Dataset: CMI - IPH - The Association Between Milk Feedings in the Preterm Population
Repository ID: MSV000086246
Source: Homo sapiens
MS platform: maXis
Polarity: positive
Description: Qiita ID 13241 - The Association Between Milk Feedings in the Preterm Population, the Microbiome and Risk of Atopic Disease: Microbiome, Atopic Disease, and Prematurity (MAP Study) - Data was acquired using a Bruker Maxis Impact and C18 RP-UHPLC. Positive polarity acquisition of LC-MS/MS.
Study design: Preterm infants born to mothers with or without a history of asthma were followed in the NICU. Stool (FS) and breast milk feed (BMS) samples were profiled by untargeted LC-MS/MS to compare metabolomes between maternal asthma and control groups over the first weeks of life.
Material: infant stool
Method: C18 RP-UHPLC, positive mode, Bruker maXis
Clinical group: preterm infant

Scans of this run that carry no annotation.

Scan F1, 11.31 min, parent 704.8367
strong (>30%): 117.0912 123.0431 137.0592 195.1002 197.0775 211.0961 237.1098 329.1579 365.1389 387.2027 389.2561 409.2704 438.2934 447.2951 467.3124 496.3382 496.8307 505.3388 525.3539 563.3842 621.4277 679.4655

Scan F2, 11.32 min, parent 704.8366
strong (>30%): 123.0429 181.0849 197.0790 209.0788 237.1105 255.1238 313.1995 329.1603 380.2480 389.2538 409.2686 409.7704 438.2923 438.7939 447.2971 467.3124 496.3343 505.3418 525.3558 563.3864 621.4249 679.4694

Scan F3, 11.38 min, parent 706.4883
strong (>30%): 706.4882
weak (<5%): 117.0913 123.0426 255.1222 380.2484 380.7503 389.2532 409.2697 409.7718 438.2924 438.7915 447.2959 467.3131 467.8112 496.3347 505.3385 525.3552 554.3766 563.3792 621.4232 679.4650 680.4680

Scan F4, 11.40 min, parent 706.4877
strong (>30%): 706.4874
weak (<5%): 117.0918 123.0419 175.1339 351.2259 371.2420 380.2477 389.2541 409.2710 409.7715 438.2891 447.2961 467.3099 467.8108 496.3332 496.8372 505.3378 525.3549 554.3724 563.3766 621.4220 679.4666

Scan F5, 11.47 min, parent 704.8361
strong (>30%): 117.0918 123.0424 175.1342 181.0838 255.1212 380.2504 380.7531 389.2551 409.2697 409.7720 438.2915 438.7939 447.2958 467.3106 496.3327 505.3387 525.3541 525.8535 554.3776 563.3802 621.4213 679.4614

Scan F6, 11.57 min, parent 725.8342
strong (>30%): 725.8342
medium (5-30%): 123.0430 255.1237
weak (<5%): 137.0584 175.1335 181.0843 209.0781 237.1126 369.1904 380.2464 389.2556 409.2661 438.2895 438.7900 447.2933 467.3117 496.3337 525.3519 621.4221 679.4659 706.1507 706.4871

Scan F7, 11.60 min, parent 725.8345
strong (>30%): 725.8340
weak (<5%): 123.0410 137.0574 181.0839 193.0857 197.0786 237.1105 255.1194 380.2495 389.2546 409.2676 438.2890 438.7912 447.2956 467.3116 467.8125 496.3324 505.3391 525.8608 563.3805 621.4166 679.4642

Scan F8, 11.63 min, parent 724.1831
strong (>30%): 123.0424 137.0579 181.0848 233.1762 237.1112 255.1214 329.1602 380.2477 389.2520 409.2687 438.2893 438.7951 447.2955 467.3094 496.3322 496.8358 505.3328 525.3567 554.3729 563.3853 621.4218 679.4653

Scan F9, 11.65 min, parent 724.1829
strong (>30%): 123.0423 175.1328 181.0831 195.0994 255.1219 380.2471 389.2528 409.2682 409.7710 438.2904 438.7918 447.2947 467.3113 496.3318 496.8335 505.3396 525.3534 525.8546 554.3759 563.3798 621.4234 679.4590

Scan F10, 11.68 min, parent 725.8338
strong (>30%): 725.8337
weak (<5%): 117.0910 123.0416 186.1236 313.2014 380.2473 389.2529 409.2688 438.2888 438.7891 447.2956 467.3100 467.8137 496.3297 496.8327 505.3388 525.3530 525.8512 554.3729 563.3797 621.4253 679.4643

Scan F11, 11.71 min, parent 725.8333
strong (>30%): 725.8333
weak (<5%): 123.0426 186.1245 351.2269 380.2473 389.2534 409.2698 409.7721 438.2868 438.7913 447.2949 467.3111 467.8129 496.3322 496.8341 505.3362 525.3553 554.3760 563.3796 583.3925 621.4216 679.4647

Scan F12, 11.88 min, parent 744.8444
strong (>30%): 744.8442
medium (5-30%): 123.0414 253.1052 255.1185 385.1837 387.2006 525.3523 725.4975 737.5049
weak (<5%): 137.0580 181.0835 195.0985 197.0787 209.0789 237.1098 251.1271 389.2525 409.2686 438.2892 467.3068 496.3293 725.8292

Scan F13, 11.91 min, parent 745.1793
strong (>30%): 745.1794
medium (5-30%): 467.3104
weak (<5%): 117.0913 123.0412 137.0560 181.0836 209.0790 253.1041 255.1202 389.2508 409.2699 438.2887 447.2957 467.8128 496.3297 496.8348 525.3541 525.8510 679.4624 725.4943 725.8340 737.4987

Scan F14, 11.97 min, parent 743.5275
strong (>30%): 123.0418 137.0570 181.0823 195.0983 253.1049 351.2265 380.2472 389.2501 409.2654 438.2875 447.2925 467.3079 467.8142 496.3293 496.8297 505.3377 525.3537 554.3767 583.3950 621.4208 679.4610 737.5078

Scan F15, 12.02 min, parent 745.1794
strong (>30%): 745.1785
weak (<5%): 123.0419 175.1324 181.0839 195.0993 197.0801 255.1200 313.1978 389.2492 409.2680 438.2896 447.2924 467.3075 496.3295 496.8326 505.3335 525.3513 554.3719 563.3777 621.4193 679.4635 737.5012

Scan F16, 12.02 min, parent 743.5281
strong (>30%): 123.0423 137.0574 175.1329 181.0823 195.0974 255.1198 329.1588 351.2240 380.2466 389.2504 409.2673 438.2874 438.7913 447.2921 467.3083 467.8107 496.3293 505.3330 525.3510 554.3700 563.3792 737.5052

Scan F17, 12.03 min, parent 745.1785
strong (>30%): 745.1787
weak (<5%): 123.0412 181.0825 197.0793 237.1110 380.2460 389.2517 409.2670 409.7667 438.2897 447.2927 467.3082 467.8094 496.3315 496.8329 505.3333 525.3522 554.3735 563.3768 621.4196 679.4565 737.5060

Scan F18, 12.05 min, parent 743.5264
strong (>30%): 123.0416 137.0571 181.0833 197.0783 255.1203 380.2439 389.2509 409.2672 409.7709 438.2865 447.2940 467.3068 496.3311 496.8322 505.3336 525.3498 554.3736 583.3943 612.4096 621.4193 679.4573 737.5074

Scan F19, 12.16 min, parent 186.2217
strong (>30%): 116.9718 118.9673 126.9681 148.9615
medium (5-30%): 84.9456 93.9555 98.9615 99.9659 114.9557 115.9643 116.9524 117.9780 119.9680 127.9717 128.9619 129.9634 130.9510 132.9489 132.9648 133.9728 150.9565
weak (<5%): 149.9656
